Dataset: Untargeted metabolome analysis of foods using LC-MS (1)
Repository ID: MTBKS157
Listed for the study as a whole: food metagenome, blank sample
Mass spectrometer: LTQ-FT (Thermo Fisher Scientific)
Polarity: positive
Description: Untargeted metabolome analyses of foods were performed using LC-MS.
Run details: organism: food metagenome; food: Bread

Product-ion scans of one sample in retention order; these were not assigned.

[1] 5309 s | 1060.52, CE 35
strong (>30%): 534.661 539.429 799.772 800.516
medium (5-30%): 373.161 428.870 502.570 1006.750

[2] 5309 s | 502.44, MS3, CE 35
strong (>30%): 443.531 444.353
medium (5-30%): 163.058 181.040
weak (<5%): 204.414 263.644 307.178 308.413 441.238

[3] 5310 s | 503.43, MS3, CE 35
strong (>30%): 444.353
medium (5-30%): 308.255 443.475
weak (<5%): 158.043 162.904 166.150 166.946

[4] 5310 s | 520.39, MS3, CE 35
strong (>30%): 502.465
medium (5-30%): 184.097

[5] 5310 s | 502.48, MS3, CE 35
strong (>30%): 443.327

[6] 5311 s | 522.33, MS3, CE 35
strong (>30%): 504.379
medium (5-30%): 184.111 185.182 186.138 286.023
weak (<5%): 502.446

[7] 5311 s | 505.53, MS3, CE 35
strong (>30%): 446.408
medium (5-30%): 222.308 445.380
weak (<5%): 163.063 177.197 179.239 291.378 333.129

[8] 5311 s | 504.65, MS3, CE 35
strong (>30%): 445.396 446.376
weak (<5%): 302.218 444.614

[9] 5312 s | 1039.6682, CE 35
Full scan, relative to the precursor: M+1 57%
strong (>30%): 502.440 520.375
medium (5-30%): 534.456 623.363

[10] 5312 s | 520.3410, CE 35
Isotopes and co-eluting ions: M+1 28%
strong (>30%): 502.430 503.400
medium (5-30%): 184.006
weak (<5%): 185.077

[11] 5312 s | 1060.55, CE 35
strong (>30%): 534.525 540.048 540.927 800.281
medium (5-30%): 535.650 538.247 625.184

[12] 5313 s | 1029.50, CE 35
strong (>30%): 467.367 520.436 611.317
medium (5-30%): 404.425
